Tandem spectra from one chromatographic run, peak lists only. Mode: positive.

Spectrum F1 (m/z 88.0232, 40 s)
* 56.9647 [70]
* 61.0065 [54]
* 66.9829 [35]
* 68.0494 [91]
* 69.0330 [87]
* 70.0649 [999]
* 71.0484 [53]
* 71.0684 [144]
* 72.0451 [32]
* 72.0804 [59]
* 72.9365 [126]
* 73.9356 [34]
* 76.9791 [41]
* 78.9962 [51]
* 79.0032 [35]
* 84.9593 [35]
* 84.9746 [55]
* 86.0598 [378]

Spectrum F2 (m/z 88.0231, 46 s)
* 60.9855 [93]
* 62.9903 [42]
* 69.0342 [42]
* 69.9368 [55]
* 70.0647 [999]
* 71.0490 [65]
* 72.0449 [62]
* 72.9366 [35]
* 73.0468 [49]
* 80.9926 [47]
* 81.9377 [36]
* 82.9817 [47]
* 84.9595 [87]
* 86.0233 [60]
* 86.0600 [435]
* 86.0963 [58]
* 88.0246 [62]

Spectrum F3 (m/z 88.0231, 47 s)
* 52.0123 [51]
* 55.9357 [34]
* 56.0258 [54]
* 59.9304 [36]
* 60.0811 [53]
* 60.9567 [53]
* 65.9254 [34]
* 65.9642 [47]
* 68.0504 [55]
* 68.9848 [29]
* 69.0954 [36]
* 70.0652 [999]
* 70.9409 [41]
* 71.0690 [128]
* 72.0458 [47]
* 72.9368 [139]
* 80.9936 [51]
* 86.0598 [268]

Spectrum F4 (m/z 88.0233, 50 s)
* 55.9353 [60]
* 55.9811 [38]
* 56.9647 [65]
* 58.9690 [46]
* 60.0818 [32]
* 65.0388 [77]
* 68.0490 [32]
* 70.0651 [999]
* 71.0692 [84]
* 71.9288 [22]
* 72.0441 [60]
* 72.9364 [92]
* 78.9847 [29]
* 81.9381 [29]
* 82.0148 [43]
* 84.9599 [60]
* 86.0602 [121]
* 86.0953 [47]

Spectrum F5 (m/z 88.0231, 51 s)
* 56.9650 [225]
* 57.9337 [39]
* 58.0647 [47]
* 60.9872 [78]
* 68.0491 [89]
* 69.0318 [49]
* 70.0648 [999]
* 70.9797 [47]
* 71.0230 [46]
* 71.0679 [91]
* 72.0451 [43]
* 72.9369 [189]
* 78.9979 [127]
* 81.9355 [32]
* 84.9596 [120]
* 86.0599 [372]

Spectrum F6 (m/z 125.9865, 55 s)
* 67.0544 [33]
* 68.0494 [61]
* 69.0698 [119]
* 77.0383 [39]
* 79.0540 [144]
* 80.0490 [117]
* 81.0577 [57]
* 81.0700 [101]
* 84.0451 [40]
* 84.9598 [898]
* 94.0655 [49]
* 96.0448 [50]
* 96.0808 [999]
* 97.0843 [92]
* 102.9710 [32]
* 106.0036 [33]
* 116.9315 [33]
* 124.0757 [838]

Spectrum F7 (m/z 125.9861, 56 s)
* 55.9337 [49]
* 67.0542 [47]
* 68.0494 [102]
* 69.0699 [174]
* 77.0382 [62]
* 78.0329 [35]
* 79.0543 [71]
* 80.0496 [139]
* 81.0575 [69]
* 81.0701 [136]
* 84.0458 [42]
* 84.9596 [999]
* 94.0652 [69]
* 96.0443 [116]
* 96.0810 [966]
* 97.0843 [90]
* 124.0160 [35]
* 124.0764 [751]

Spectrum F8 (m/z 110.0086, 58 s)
* 56.9650 [484]
* 57.9338 [224]
* 60.9864 [320]
* 65.0372 [815]
* 67.0420 [440]
* 68.9823 [999]
* 72.9376 [959]
* 78.9842 [276]
* 81.9390 [304]
* 82.0673 [368]
* 86.9934 [731]
* 87.9939 [480]
* 88.9922 [260]
* 90.9465 [416]
* 92.0485 [772]
* 94.0299 [304]
* 99.9502 [500]
* 105.0025 [392]

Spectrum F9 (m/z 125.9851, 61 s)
* 56.9651 [37]
* 67.0539 [31]
* 68.0496 [105]
* 69.0701 [122]
* 79.0551 [107]
* 80.0499 [69]
* 81.0332 [34]
* 81.0575 [47]
* 81.0694 [29]
* 82.0648 [63]
* 83.0617 [49]
* 84.9598 [999]
* 94.0657 [70]
* 96.0446 [56]
* 96.0811 [909]
* 97.0845 [33]
* 98.9756 [30]
* 124.0761 [499]

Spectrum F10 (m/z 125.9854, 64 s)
* 68.0491 [74]
* 69.0699 [94]
* 78.0342 [69]
* 79.0548 [92]
* 80.0498 [40]
* 81.0575 [63]
* 81.0697 [84]
* 82.0648 [40]
* 84.9595 [999]
* 85.9624 [42]
* 94.0646 [63]
* 96.0444 [71]
* 96.0809 [808]
* 97.0841 [58]
* 105.0444 [40]
* 124.0153 [62]
* 124.0411 [55]
* 124.0758 [637]

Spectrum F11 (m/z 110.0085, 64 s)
* 56.9650 [243]
* 57.9346 [370]
* 67.0419 [562]
* 68.9826 [926]
* 71.9278 [208]
* 72.9373 [880]
* 80.0492 [289]
* 82.0138 [416]
* 82.0655 [494]
* 83.0701 [224]
* 84.9597 [319]
* 86.9936 [481]
* 88.9898 [224]
* 90.9483 [478]
* 96.9879 [605]
* 99.9481 [999]
* 100.9446 [305]
* 105.0025 [432]

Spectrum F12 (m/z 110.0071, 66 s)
* 67.0405 [106]
* 68.9823 [999]
* 72.9373 [183]
* 78.9977 [136]
* 81.9377 [278]
* 82.0136 [300]
* 82.0655 [514]
* 84.9603 [130]
* 86.9932 [643]
* 87.9936 [152]
* 88.9912 [93]
* 89.9502 [99]
* 90.9478 [162]
* 92.0507 [319]
* 96.9886 [225]
* 96.9969 [91]
* 99.9484 [469]
* 105.0034 [138]

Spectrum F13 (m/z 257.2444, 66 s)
* 69.0342 [168]
* 71.0846 [150]
* 83.0861 [172]
* 84.0092 [392]
* 89.0607 [230]
* 95.0853 [214]
* 103.0767 [222]
* 109.1015 [141]
* 115.0359 [216]
* 200.9254 [345]
* 213.0057 [172]
* 213.9247 [220]
* 229.0741 [143]
* 232.9280 [154]
* 234.9524 [189]
* 235.9538 [170]
* 236.9490 [999]
* 254.9539 [154]

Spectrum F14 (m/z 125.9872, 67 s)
* 68.0500 [46]
* 69.0696 [146]
* 78.0343 [35]
* 79.0547 [136]
* 80.0495 [153]
* 81.0577 [65]
* 81.0701 [68]
* 83.0348 [34]
* 84.0443 [39]
* 84.9598 [943]
* 86.0599 [35]
* 94.0662 [95]
* 96.0446 [88]
* 96.0810 [999]
* 97.0833 [50]
* 105.0454 [51]
* 124.0391 [50]
* 124.0759 [612]

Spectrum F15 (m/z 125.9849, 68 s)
* 56.9645 [44]
* 68.0497 [52]
* 69.0695 [92]
* 79.0545 [113]
* 80.0498 [84]
* 81.0570 [60]
* 81.0697 [64]
* 82.0652 [54]
* 83.0598 [31]
* 84.9598 [999]
* 90.9879 [29]
* 94.0644 [41]
* 96.0449 [68]
* 96.0810 [794]
* 97.0839 [79]
* 106.0654 [31]
* 124.0389 [37]
* 124.0759 [609]

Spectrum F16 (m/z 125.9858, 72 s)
* 55.9349 [31]
* 56.9651 [34]
* 68.0496 [60]
* 69.0691 [44]
* 79.0542 [99]
* 80.0494 [91]
* 81.0340 [45]
* 81.0568 [60]
* 84.9599 [999]
* 86.9932 [41]
* 94.0655 [90]
* 96.0444 [109]
* 96.0810 [765]
* 97.0840 [36]
* 105.0455 [44]
* 106.0657 [35]
* 124.0389 [35]
* 124.0759 [734]

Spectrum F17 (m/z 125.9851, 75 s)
* 68.0491 [55]
* 69.0698 [91]
* 78.0340 [34]
* 78.9973 [25]
* 79.0541 [51]
* 80.0502 [66]
* 81.0570 [48]
* 81.0700 [38]
* 82.0659 [27]
* 84.9598 [999]
* 86.0595 [31]
* 94.0650 [36]
* 96.0447 [68]
* 96.0808 [640]
* 97.0841 [36]
* 98.9752 [47]
* 124.0406 [32]
* 124.0759 [567]

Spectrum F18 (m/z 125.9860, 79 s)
* 68.0493 [120]
* 69.0699 [145]
* 70.0646 [42]
* 78.0343 [54]
* 79.0547 [111]
* 80.0497 [118]
* 81.0321 [54]
* 81.0575 [108]
* 81.0705 [40]
* 84.0458 [37]
* 84.9598 [999]
* 94.0658 [116]
* 96.0438 [61]
* 96.0810 [807]
* 97.0835 [60]
* 116.9311 [38]
* 124.0403 [58]
* 124.0757 [624]

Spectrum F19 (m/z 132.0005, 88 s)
* 60.9862 [649]
* 62.9821 [695]
* 70.0654 [193]
* 78.9972 [417]
* 80.9923 [999]
* 84.9607 [270]
* 88.0141 [559]
* 88.9818 [173]
* 90.9766 [205]
* 90.9880 [336]
* 97.0081 [177]
* 99.0030 [437]
* 104.0087 [369]
* 108.9879 [721]
* 116.9312 [177]
* 118.9835 [437]
* 122.0189 [240]
* 127.0002 [266]

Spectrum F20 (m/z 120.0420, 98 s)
* 65.0386 [672]
* 66.0418 [37]
* 72.0806 [33]
* 78.9847 [480]
* 79.9847 [29]
* 80.9813 [21]
* 92.0496 [999]
* 93.0530 [47]
* 96.9953 [180]
* 97.9951 [22]
* 120.0449 [129]

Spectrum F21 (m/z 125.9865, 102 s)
* 56.9644 [39]
* 62.9817 [50]
* 68.0495 [136]
* 69.0696 [75]
* 79.0545 [93]
* 80.0494 [162]
* 81.0571 [60]
* 81.0697 [73]
* 82.0645 [40]
* 84.9600 [999]
* 91.0548 [39]
* 94.0649 [65]
* 96.0441 [44]
* 96.0810 [780]
* 102.9722 [62]
* 105.0444 [39]
* 124.0399 [71]
* 124.0760 [738]

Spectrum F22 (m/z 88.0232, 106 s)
* 55.9337 [106]
* 56.9648 [223]
* 63.9428 [76]
* 70.0648 [999]
* 71.0672 [71]
* 71.9413 [116]
* 72.9376 [562]
* 73.0386 [81]
* 78.9963 [99]
* 82.9803 [66]
* 84.9588 [230]
* 86.0594 [162]
* 86.0966 [253]

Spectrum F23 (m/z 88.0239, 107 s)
* 56.9643 [56]
* 60.9741 [108]
* 60.9862 [169]
* 62.9815 [46]
* 63.0220 [83]
* 65.0382 [66]
* 69.0350 [69]
* 70.0650 [999]
* 72.0440 [66]
* 72.9371 [333]
* 78.9847 [111]
* 81.9377 [142]
* 82.9817 [135]
* 83.9772 [86]
* 84.9603 [56]
* 86.0595 [272]

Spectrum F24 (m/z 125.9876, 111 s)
* 55.9341 [52]
* 68.0488 [43]
* 70.0660 [46]
* 79.0543 [109]
* 80.0496 [105]
* 81.0576 [70]
* 81.0709 [57]
* 82.0656 [49]
* 83.0602 [42]
* 84.9598 [999]
* 91.0538 [50]
* 94.0647 [104]
* 96.0807 [839]
* 96.9888 [50]
* 97.0839 [64]
* 102.9702 [100]
* 124.0402 [43]
* 124.0760 [708]

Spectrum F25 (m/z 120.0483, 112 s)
* 65.0386 [878]
* 66.0338 [23]
* 66.0416 [77]
* 72.0802 [52]
* 78.9845 [525]
* 79.9837 [25]
* 80.9923 [27]
* 92.0494 [999]
* 93.0529 [78]
* 96.9954 [255]
* 99.0034 [21]
* 110.0600 [29]

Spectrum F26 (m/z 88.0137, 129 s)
* 55.9336 [121]
* 55.9809 [127]
* 56.9648 [472]
* 60.9867 [103]
* 61.9722 [114]
* 65.0398 [103]
* 65.9650 [107]
* 68.0486 [127]
* 70.0654 [999]
* 71.0613 [131]
* 72.0445 [282]
* 72.0811 [141]
* 72.9357 [234]
* 78.9968 [282]
* 79.0181 [145]
* 81.9368 [172]
* 84.9588 [269]
* 86.0601 [155]

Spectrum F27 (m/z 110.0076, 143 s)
* 56.9648 [281]
* 59.9301 [158]
* 62.9819 [196]
* 65.0383 [294]
* 67.9348 [281]
* 68.9823 [999]
* 72.9372 [281]
* 81.0576 [158]
* 82.0654 [613]
* 86.9924 [363]
* 87.9951 [186]
* 90.9480 [306]
* 91.0535 [154]
* 92.0492 [213]
* 93.0562 [198]
* 96.9890 [250]
* 97.9539 [163]
* 99.9490 [536]

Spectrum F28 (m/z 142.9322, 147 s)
* 60.9862 [679]
* 62.9824 [278]
* 71.0498 [240]
* 78.9972 [337]
* 80.9930 [406]
* 84.9591 [879]
* 88.0756 [980]
* 90.9884 [299]
* 91.0544 [211]
* 96.0812 [211]
* 102.0915 [665]
* 104.0090 [999]
* 108.9268 [426]
* 113.0300 [315]
* 122.0201 [974]
* 124.0749 [625]
* 124.9222 [199]
* 142.9313 [362]

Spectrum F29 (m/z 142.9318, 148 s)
* 60.9864 [306]
* 62.9818 [390]
* 67.0545 [135]
* 74.0601 [194]
* 80.9923 [441]
* 84.9597 [385]
* 88.0756 [689]
* 90.9879 [125]
* 96.0816 [167]
* 99.0029 [189]
* 100.0759 [192]
* 102.0913 [295]
* 104.0087 [488]
* 108.9262 [299]
* 113.0287 [147]
* 122.0193 [999]
* 124.0758 [209]
* 142.9327 [216]

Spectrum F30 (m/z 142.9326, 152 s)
* 60.9859 [278]
* 62.9823 [520]
* 67.0550 [108]
* 74.0592 [164]
* 80.9927 [395]
* 84.9597 [543]
* 88.0763 [422]
* 90.9887 [165]
* 91.0548 [127]
* 96.0810 [152]
* 99.0024 [175]
* 102.0914 [460]
* 104.0084 [794]
* 108.9266 [141]
* 113.0294 [177]
* 118.0646 [102]
* 122.0195 [999]
* 124.0754 [411]

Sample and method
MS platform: maXis
Run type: blank
Study: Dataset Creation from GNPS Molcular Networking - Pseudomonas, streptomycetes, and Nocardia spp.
